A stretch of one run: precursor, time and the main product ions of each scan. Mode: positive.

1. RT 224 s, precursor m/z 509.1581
m/z (Th) & rel_int \\
163.0728 & 0.049 \\
165.0893 & 0.177 \\
177.0527 & 0.089 \\
251.0695 & 0.539 \\
252.0713 & 0.120 \\
253.0723 & 0.057 \\
265.0816 & 0.126 \\
266.0866 & 0.114 \\
269.0785 & 0.153 \\
280.1333 & 0.050 \\
281.0790 & 1.000 \\
282.0826 & 0.151 \\
283.0916 & 0.063 \\
299.0937 & 0.123 \\
300.0894 & 0.091 \\
315.1984 & 0.047 \\
348.1132 & 0.048 \\
507.2216 & 0.263 \\

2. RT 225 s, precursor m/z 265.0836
m/z (Th) & rel_int \\
121.1048 & 0.151 \\
123.0680 & 0.108 \\
134.0609 & 0.275 \\
141.0194 & 0.116 \\
158.9964 & 0.076 \\
159.0398 & 0.147 \\
175.1064 & 0.116 \\
177.0497 & 0.211 \\
182.0502 & 0.104 \\
189.0537 & 0.076 \\
195.0568 & 0.131 \\
197.1406 & 0.108 \\
205.0808 & 0.080 \\
219.9959 & 0.135 \\
221.1120 & 0.096 \\
227.2167 & 0.088 \\
244.0903 & 0.151 \\
265.0853 & 1.000 \\

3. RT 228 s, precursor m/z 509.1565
m/z (Th) & rel_int \\
121.0257 & 0.071 \\
137.0952 & 0.095 \\
165.0901 & 0.784 \\
166.0949 & 0.204 \\
181.0471 & 0.097 \\
201.0577 & 0.065 \\
229.0848 & 0.092 \\
251.0681 & 0.295 \\
252.0738 & 0.078 \\
265.0832 & 0.211 \\
269.0759 & 0.142 \\
281.0805 & 1.000 \\
282.0814 & 0.173 \\
289.0486 & 0.125 \\
299.0891 & 0.278 \\
399.1266 & 0.066 \\
489.3217 & 0.112 \\
507.2245 & 0.683 \\

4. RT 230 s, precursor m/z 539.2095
m/z (Th) & rel_int \\
127.0405 & 0.137 \\
141.0732 & 0.134 \\
149.1350 & 0.131 \\
161.1333 & 0.171 \\
171.1172 & 0.128 \\
217.1213 & 0.121 \\
234.0734 & 0.198 \\
239.1776 & 0.124 \\
275.2020 & 0.265 \\
281.0780 & 1.000 \\
282.0916 & 0.124 \\
288.0815 & 0.199 \\
299.0858 & 0.139 \\
453.1735 & 0.304 \\
477.2909 & 0.171 \\
537.2194 & 0.130 \\
537.3064 & 0.176 \\
539.2107 & 0.535 \\

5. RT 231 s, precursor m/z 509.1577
m/z (Th) & rel_int \\
93.0688 & 0.068 \\
155.1061 & 0.051 \\
165.0892 & 0.139 \\
177.0504 & 0.059 \\
178.0493 & 0.246 \\
230.0841 & 0.053 \\
245.0626 & 0.052 \\
251.0678 & 0.478 \\
252.0698 & 0.123 \\
265.0836 & 0.107 \\
267.0914 & 0.067 \\
281.0796 & 1.000 \\
282.0847 & 0.161 \\
283.0944 & 0.064 \\
289.0590 & 0.064 \\
299.0892 & 0.100 \\
488.2014 & 0.057 \\
507.2147 & 0.321 \\

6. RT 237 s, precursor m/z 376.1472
m/z (Th) & rel_int \\
130.0648 & 0.234 \\
131.0681 & 0.040 \\
167.0793 & 0.011 \\
170.0585 & 0.042 \\
171.0635 & 0.011 \\
207.0713 & 0.014 \\
212.0717 & 0.012 \\
253.0960 & 0.013 \\
256.0936 & 0.014 \\
278.0836 & 0.010 \\
283.1052 & 0.010 \\
312.1183 & 0.012 \\
319.1086 & 0.017 \\
336.1066 & 0.010 \\
343.1053 & 0.015 \\
362.1474 & 0.023 \\
376.1473 & 1.000 \\

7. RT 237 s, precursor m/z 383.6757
m/z (Th) & rel_int \\
99.0442 & 0.062 \\
130.0627 & 0.189 \\
167.0667 & 0.066 \\
211.0786 & 0.066 \\
257.0791 & 0.119 \\
304.1303 & 0.074 \\
305.0772 & 0.091 \\
308.1052 & 0.053 \\
313.1440 & 0.350 \\
323.0901 & 0.057 \\
353.1069 & 0.057 \\
354.6753 & 0.061 \\
355.1187 & 0.115 \\
368.6758 & 0.057 \\
369.1728 & 0.106 \\
369.6826 & 0.057 \\
374.6703 & 0.111 \\
383.6753 & 1.000 \\

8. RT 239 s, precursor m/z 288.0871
m/z (Th) & rel_int \\
173.1330 & 0.050 \\
188.0353 & 0.098 \\
211.0766 & 0.072 \\
213.0508 & 0.087 \\
227.0615 & 0.058 \\
229.0860 & 0.290 \\
230.0459 & 0.146 \\
248.0639 & 0.089 \\
255.0543 & 0.219 \\
256.0428 & 0.068 \\
258.0403 & 0.463 \\
259.0471 & 0.075 \\
266.0686 & 0.082 \\
272.0609 & 0.044 \\
273.0651 & 1.000 \\
274.0585 & 0.099 \\
275.0710 & 0.072 \\
288.0883 & 0.885 \\

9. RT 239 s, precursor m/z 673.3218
m/z (Th) & rel_int \\
81.0326 & 0.211 \\
137.0588 & 0.214 \\
177.0550 & 0.342 \\
207.0633 & 0.410 \\
221.0820 & 0.327 \\
292.1217 & 0.241 \\
325.1057 & 0.226 \\
325.2223 & 0.267 \\
345.0900 & 0.239 \\
345.2385 & 0.368 \\
349.1418 & 1.000 \\
350.1494 & 0.220 \\
353.1033 & 0.748 \\
356.1212 & 0.226 \\
465.2961 & 0.344 \\
515.1611 & 0.280 \\
533.2347 & 0.372 \\
569.3045 & 0.235 \\

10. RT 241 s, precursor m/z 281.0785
m/z (Th) & rel_int \\
75.0425 & 0.125 \\
103.0041 & 0.121 \\
103.0392 & 0.165 \\
120.0859 & 0.137 \\
169.1207 & 0.141 \\
172.0651 & 0.202 \\
177.0910 & 0.141 \\
189.0919 & 0.105 \\
195.0630 & 0.141 \\
219.1721 & 0.141 \\
221.0602 & 0.117 \\
239.0898 & 0.137 \\
239.1540 & 0.161 \\
240.0106 & 0.101 \\
258.0811 & 0.141 \\
264.1368 & 0.097 \\
265.1583 & 0.161 \\
281.0821 & 1.000 \\

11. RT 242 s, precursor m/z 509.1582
m/z (Th) & rel_int \\
165.0901 & 0.077 \\
175.0383 & 0.045 \\
251.0685 & 0.601 \\
252.0716 & 0.186 \\
261.1098 & 0.055 \\
265.0766 & 0.136 \\
266.0925 & 0.053 \\
269.0774 & 0.104 \\
271.0450 & 0.060 \\
281.0802 & 1.000 \\
282.0860 & 0.191 \\
283.0801 & 0.047 \\
289.0543 & 0.055 \\
299.0922 & 0.215 \\
421.2395 & 0.047 \\
463.2325 & 0.106 \\
464.2320 & 0.049 \\
507.2223 & 0.546 \\

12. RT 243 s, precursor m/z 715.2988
m/z (Th) & rel_int \\
120.0809 & 1.000 \\
121.0829 & 0.093 \\
146.0604 & 0.212 \\
177.0556 & 0.184 \\
207.0654 & 0.252 \\
211.1084 & 0.080 \\
217.0903 & 0.095 \\
219.1066 & 0.125 \\
222.1207 & 0.075 \\
223.0665 & 0.097 \\
269.1407 & 0.098 \\
311.1413 & 0.369 \\
312.1442 & 0.147 \\
328.1595 & 0.094 \\
381.1018 & 0.132 \\
492.2189 & 0.097 \\
713.2982 & 0.081 \\
713.3368 & 0.123 \\

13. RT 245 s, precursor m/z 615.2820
m/z (Th) & rel_int \\
120.0813 & 0.288 \\
146.0401 & 0.149 \\
147.0428 & 0.206 \\
161.0629 & 0.153 \\
168.0660 & 0.144 \\
191.0783 & 0.156 \\
207.0660 & 0.190 \\
231.1516 & 0.158 \\
241.0941 & 0.162 \\
289.0550 & 0.149 \\
293.1300 & 0.158 \\
304.0923 & 0.183 \\
329.1536 & 0.185 \\
417.1803 & 0.279 \\
472.2057 & 0.146 \\
474.2129 & 0.188 \\
475.2065 & 0.249 \\
615.2792 & 1.000 \\

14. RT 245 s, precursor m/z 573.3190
m/z (Th) & rel_int \\
81.0314 & 0.371 \\
125.0570 & 0.156 \\
137.0609 & 0.089 \\
167.0695 & 0.066 \\
177.0528 & 0.083 \\
178.0192 & 0.058 \\
183.1013 & 0.065 \\
185.0692 & 0.069 \\
243.1724 & 0.406 \\
337.8013 & 0.064 \\
345.0981 & 0.139 \\
345.2409 & 1.000 \\
346.2441 & 0.177 \\
347.0793 & 0.113 \\
347.2356 & 0.075 \\
349.1398 & 0.452 \\
373.1365 & 0.064 \\
426.1318 & 0.059 \\

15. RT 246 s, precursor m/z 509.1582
m/z (Th) & rel_int \\
123.0457 & 0.041 \\
123.1163 & 0.047 \\
165.0902 & 0.219 \\
251.0717 & 0.364 \\
265.0835 & 0.126 \\
281.0800 & 1.000 \\
282.0830 & 0.177 \\
283.0856 & 0.048 \\
289.0527 & 0.059 \\
299.0904 & 0.147 \\
300.0930 & 0.052 \\
489.2180 & 0.045 \\
507.2201 & 0.248 \\

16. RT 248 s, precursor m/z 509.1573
m/z (Th) & rel_int \\
137.0638 & 0.040 \\
165.0934 & 0.064 \\
251.0672 & 0.500 \\
265.0782 & 0.120 \\
269.0777 & 0.087 \\
281.0779 & 1.000 \\
282.0832 & 0.125 \\
289.0511 & 0.064 \\
299.0926 & 0.118 \\
300.0914 & 0.070 \\
507.2293 & 0.112 \\

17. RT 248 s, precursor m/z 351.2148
m/z (Th) & rel_int \\
102.9581 & 0.075 \\
105.0357 & 0.085 \\
110.9705 & 0.098 \\
116.0725 & 0.090 \\
123.0791 & 0.083 \\
130.9149 & 0.081 \\
131.0872 & 0.075 \\
145.1066 & 0.077 \\
149.0225 & 0.073 \\
205.0884 & 0.085 \\
207.0672 & 0.109 \\
211.1546 & 0.113 \\
263.0728 & 0.077 \\
283.0551 & 0.092 \\
335.2820 & 0.083 \\
349.1420 & 1.000 \\
349.2110 & 0.098 \\
351.2160 & 0.725 \\

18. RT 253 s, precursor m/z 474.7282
m/z (Th) & rel_int \\
175.0397 & 0.057 \\
177.0563 & 0.064 \\
189.0523 & 0.053 \\
207.0661 & 0.068 \\
229.0853 & 0.501 \\
230.0873 & 0.056 \\
243.1056 & 0.049 \\
245.1193 & 0.111 \\
251.0700 & 0.313 \\
310.1114 & 0.048 \\
451.7262 & 0.108 \\
452.2286 & 0.069 \\
459.7259 & 0.107 \\
465.7192 & 0.105 \\
466.2203 & 0.109 \\
472.2155 & 0.054 \\
473.2135 & 0.079 \\
474.7270 & 1.000 \\

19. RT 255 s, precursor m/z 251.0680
m/z (Th) & rel_int \\
112.1448 & 0.076 \\
113.0415 & 0.103 \\
130.0942 & 0.103 \\
140.9848 & 0.094 \\
189.0928 & 0.079 \\
195.0607 & 0.197 \\
207.1875 & 0.062 \\
218.0859 & 0.082 \\
234.0903 & 0.100 \\
251.0693 & 1.000 \\

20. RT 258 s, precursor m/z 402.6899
m/z (Th) & rel_int \\
130.0648 & 0.181 \\
131.0660 & 0.025 \\
170.0600 & 0.028 \\
198.0693 & 0.015 \\
205.0783 & 0.015 \\
310.1350 & 0.015 \\
311.1514 & 0.020 \\
312.1226 & 0.022 \\
324.6573 & 0.014 \\
335.1274 & 0.027 \\
338.1565 & 0.039 \\
339.1677 & 0.021 \\
353.1719 & 0.016 \\
353.6702 & 0.019 \\
380.1805 & 0.020 \\
388.6924 & 0.025 \\
389.1943 & 0.018 \\
402.6889 & 1.000 \\

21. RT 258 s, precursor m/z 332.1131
m/z (Th) & rel_int \\
167.0731 & 0.042 \\
186.0551 & 0.031 \\
203.0600 & 0.039 \\
207.0641 & 0.030 \\
214.0514 & 0.039 \\
231.0535 & 0.027 \\
242.0473 & 0.036 \\
256.0647 & 0.040 \\
258.0819 & 0.028 \\
259.0480 & 0.093 \\
260.0563 & 0.081 \\
274.0696 & 0.044 \\
299.0821 & 0.035 \\
302.0639 & 0.208 \\
316.0533 & 0.043 \\
317.0894 & 0.646 \\
318.0919 & 0.106 \\
332.1145 & 1.000 \\

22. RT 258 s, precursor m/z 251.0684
m/z (Th) & rel_int \\
107.0464 & 0.070 \\
119.0485 & 0.156 \\
119.0889 & 0.053 \\
133.0275 & 0.062 \\
147.0552 & 0.088 \\
148.0435 & 0.046 \\
150.9741 & 0.046 \\
153.0740 & 0.062 \\
175.0411 & 0.040 \\
176.0804 & 0.038 \\
181.0860 & 0.066 \\
193.0690 & 0.108 \\
195.0603 & 0.059 \\
199.1549 & 0.059 \\
207.0656 & 0.359 \\
226.9211 & 0.066 \\
244.0740 & 0.051 \\
251.0685 & 1.000 \\

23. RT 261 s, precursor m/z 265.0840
m/z (Th) & rel_int \\
101.0247 & 0.101 \\
141.0218 & 0.204 \\
151.0691 & 0.145 \\
159.0275 & 0.088 \\
175.0392 & 0.110 \\
177.0625 & 0.195 \\
182.0180 & 0.101 \\
185.0456 & 0.104 \\
191.0753 & 0.097 \\
195.0531 & 0.088 \\
201.9801 & 0.101 \\
204.9973 & 0.088 \\
217.1159 & 0.082 \\
218.0676 & 0.141 \\
223.0905 & 0.088 \\
223.9909 & 0.126 \\
256.0446 & 0.082 \\
265.0865 & 1.000 \\

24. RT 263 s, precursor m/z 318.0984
m/z (Th) & rel_int \\
107.0858 & 0.027 \\
154.1156 & 0.028 \\
186.0577 & 0.151 \\
195.1005 & 0.027 \\
200.0604 & 0.030 \\
214.0485 & 0.040 \\
229.0721 & 0.081 \\
230.0817 & 0.038 \\
257.0691 & 0.196 \\
258.0757 & 0.036 \\
274.0817 & 0.032 \\
275.0733 & 0.035 \\
282.0928 & 0.035 \\
285.0643 & 0.297 \\
302.0683 & 0.109 \\
303.0742 & 0.187 \\
304.0685 & 0.037 \\
318.0994 & 1.000 \\

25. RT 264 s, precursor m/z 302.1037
m/z (Th) & rel_int \\
137.0626 & 0.054 \\
198.0550 & 0.059 \\
203.0341 & 0.026 \\
212.0734 & 0.031 \\
213.0723 & 0.047 \\
226.0522 & 0.067 \\
239.0509 & 0.025 \\
241.0747 & 0.224 \\
242.0789 & 0.055 \\
244.0598 & 0.102 \\
258.0750 & 0.029 \\
269.0685 & 0.249 \\
272.0534 & 0.080 \\
281.0767 & 0.053 \\
286.0737 & 0.040 \\
287.0790 & 0.483 \\
288.0797 & 0.039 \\
302.1042 & 1.000 \\

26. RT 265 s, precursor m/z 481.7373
m/z (Th) & rel_int \\
195.0435 & 0.034 \\
217.0555 & 0.035 \\
217.1618 & 0.050 \\
223.0972 & 0.187 \\
224.1001 & 0.035 \\
229.0907 & 0.037 \\
251.0690 & 0.618 \\
252.0712 & 0.073 \\
259.1017 & 0.035 \\
269.0789 & 0.154 \\
290.1149 & 0.032 \\
354.6583 & 0.042 \\
458.7433 & 0.031 \\
467.7342 & 0.057 \\
468.2427 & 0.036 \\
472.7285 & 0.089 \\
473.2365 & 0.067 \\
481.7380 & 1.000 \\

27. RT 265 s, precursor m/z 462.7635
m/z (Th) & rel_int \\
86.0965 & 1.000 \\
136.0768 & 0.079 \\
214.1187 & 0.061 \\
223.0925 & 0.141 \\
224.1006 & 0.122 \\
229.0866 & 0.061 \\
230.0938 & 0.062 \\
233.1225 & 0.070 \\
233.1444 & 0.069 \\
243.0876 & 0.061 \\
252.1306 & 0.069 \\
265.0879 & 0.052 \\
321.1558 & 0.123 \\
339.1674 & 0.063 \\
356.6893 & 0.064 \\
406.2307 & 0.058 \\
424.2586 & 0.093 \\
461.2593 & 0.058 \\

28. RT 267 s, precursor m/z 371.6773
m/z (Th) & rel_int \\
161.0574 & 0.051 \\
210.0798 & 0.047 \\
221.1185 & 0.046 \\
245.0677 & 0.047 \\
271.0580 & 0.109 \\
286.0868 & 0.137 \\
311.0537 & 0.047 \\
314.0338 & 0.047 \\
314.0808 & 0.158 \\
317.0741 & 0.052 \\
320.6535 & 0.070 \\
327.6525 & 0.089 \\
328.1502 & 0.136 \\
340.6523 & 0.077 \\
342.0735 & 0.117 \\
349.6704 & 0.100 \\
360.0852 & 0.134 \\
371.6751 & 1.000 \\

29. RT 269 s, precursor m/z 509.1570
m/z (Th) & rel_int \\
167.0689 & 0.042 \\
207.0688 & 0.040 \\
251.0681 & 0.403 \\
252.0716 & 0.166 \\
259.0975 & 0.057 \\
265.0832 & 0.186 \\
267.1022 & 0.059 \\
269.0854 & 0.115 \\
280.1327 & 0.042 \\
281.0792 & 1.000 \\
282.0838 & 0.286 \\
299.0887 & 0.170 \\
507.2319 & 0.065 \\

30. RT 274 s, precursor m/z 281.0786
m/z (Th) & rel_int \\
95.0864 & 0.077 \\
115.0740 & 0.057 \\
123.0752 & 0.077 \\
127.0087 & 0.071 \\
139.0271 & 0.065 \\
151.0358 & 0.067 \\
185.0582 & 0.071 \\
189.0785 & 0.086 \\
217.1546 & 0.071 \\
220.1354 & 0.063 \\
254.1107 & 0.083 \\
258.1319 & 0.077 \\
261.0924 & 0.069 \\
262.2191 & 0.090 \\
263.1569 & 0.069 \\
267.0820 & 0.079 \\
279.1634 & 0.073 \\
281.0764 & 1.000 \\

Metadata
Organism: Citrus sinensis
Mass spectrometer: maXis 4G
Preparation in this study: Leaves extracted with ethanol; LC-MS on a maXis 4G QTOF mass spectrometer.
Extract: ethanol
Method: maXis 4G LC-MS
Material: leaf
Project: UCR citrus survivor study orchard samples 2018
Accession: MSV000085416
